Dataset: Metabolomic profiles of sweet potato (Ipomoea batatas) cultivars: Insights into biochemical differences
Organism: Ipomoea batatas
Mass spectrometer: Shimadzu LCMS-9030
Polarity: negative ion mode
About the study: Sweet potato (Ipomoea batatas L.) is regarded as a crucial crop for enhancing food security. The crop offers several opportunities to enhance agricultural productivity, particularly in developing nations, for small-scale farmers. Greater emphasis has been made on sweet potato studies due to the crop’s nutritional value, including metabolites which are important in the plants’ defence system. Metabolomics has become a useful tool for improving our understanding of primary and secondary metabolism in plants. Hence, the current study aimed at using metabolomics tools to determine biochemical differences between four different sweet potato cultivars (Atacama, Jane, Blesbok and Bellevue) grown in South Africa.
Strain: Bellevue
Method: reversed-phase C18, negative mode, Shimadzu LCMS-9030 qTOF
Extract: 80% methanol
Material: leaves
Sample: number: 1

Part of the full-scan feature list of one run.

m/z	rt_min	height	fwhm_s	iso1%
730.170	1.51	1.6e3	11	-
178.994	1.51	1.4e3	14	-
751.149	1.51	8.8e2	10	-
708.188	1.52	2.6e3	10	-
452.061	1.52	8.9e2	15	-
421.071	1.54	1.6e3	16	-
866.204	1.55	9.7e2	14	-
437.110	1.55	1.1e3	6	-
443.058	1.56	1.3e3	14	-
371.096	1.56	9.7e2	1	-
931.233	1.56	9.4e2	10	-
865.201	1.56	1.7e3	10	-
549.096	1.56	1.1e3	23	-
520.117	1.57	8.9e2	8	-
497.129	1.58	1.5e3	7	-
451.266	1.58	9.1e2	1	-
645.123	1.63	8.9e2	8	-
404.085	1.64	1.1e3	11	-
373.034	1.65	3.2e3	10	20
369.031	1.67	1.5e3	23	-
383.062	1.68	1.6e3	10	-
353.047	1.68	1.1e3	10	-
378.069	1.68	2.7e3	11	-
299.078	1.68	1.1e3	8	-
337.057	1.68	1.1e3	16	-
447.115	1.69	2.0e3	11	-
507.137	1.69	1.0e3	16	-
379.074	1.69	9.6e2	4	-
342.092	1.70	3.4e3	15	35
285.062	1.70	1.4e3	10	-
351.049	1.71	2.6e3	10	22
219.051	1.72	1.6e3	10	-
153.019	1.74	1.1e3	11	-
410.077	1.75	8.8e2	11	-
627.159	1.76	2.0e3	7	-
468.124	1.76	8.7e2	15	-
287.057	1.76	1.3e3	11	-
504.145	1.78	1.5e3	9	-
366.005	1.78	1.1e3	18	-
790.215	1.78	1.8e3	27	38
519.113	1.79	2.9e3	11	-
430.059	1.79	1.1e3	12	-
366.999	1.79	9.2e2	13	-
409.078	1.79	2.5e3	15	-
549.097	1.80	1.1e3	11	-
490.103	1.80	9.4e2	17	-
467.121	1.81	2.6e3	21	-
514.121	1.81	2.5e3	13	-
137.024	1.83	1.7e3	8	-
462.134	1.84	1.9e3	15	-
763.211	1.84	1.2e3	13	-
565.119	1.84	1.0e3	5	-
489.100	1.84	3.2e3	20	-
497.108	1.84	3.1e3	8	-
529.119	1.84	1.3e3	14	-
443.120	1.86	1.1e3	15	-
343.097	1.86	8.9e2	5	-
499.106	1.86	1.0e3	16	-
379.066	1.88	2.8e3	12	-
515.141	1.91	3.0e3	9	31
312.081	1.92	2.2e3	12	-
173.045	1.92	1.9e3	13	-
396.056	1.92	1.1e3	10	-
403.064	1.97	1.0e3	7	-
498.133	1.98	1.3e3	13	-
357.060	1.99	3.4e3	14	23
352.068	2.00	1.2e3	11	-
579.151	2.00	1.0e3	10	-
343.103	2.00	9.9e2	13	-
291.077	2.00	1.2e3	12	-
326.052	2.01	9.6e2	13	-
387.047	2.01	9.0e2	8	-
335.078	2.02	2.0e3	12	-
327.046	2.02	1.9e3	9	-
319.083	2.03	1.8e3	18	-
339.130	2.04	1.5e3	10	-
344.100	2.04	1.2e3	8	-
405.060	2.05	1.4e3	14	-
465.100	2.06	9.6e2	4	-
407.059	2.06	9.0e2	5	-
209.046	2.10	9.0e2	4	-
369.201	2.10	1.3e3	1	-
495.115	2.11	1.1e3	16	-
369.181	2.12	1.0e3	3	-
375.070	2.12	2.2e3	17	-
330.092	2.12	1.0e3	9	-
369.194	2.14	1.0e3	4	-
177.019	2.16	8.8e2	11	-
340.076	2.20	1.2e3	9	-
305.067	2.22	1.2e3	15	-
727.196	2.23	1.9e3	12	-
403.161	2.23	1.1e3	15	-
355.094	2.25	1.1e3	8	-
369.199	2.26	2.2e3	1	-
421.075	2.26	1.0e3	14	-
723.180	2.27	1.2e3	4	-
708.188	2.28	1.1e3	31	-
371.089	2.29	2.1e3	14	-
285.044	2.30	2.3e3	12	-
453.040	2.30	9.4e2	7	-
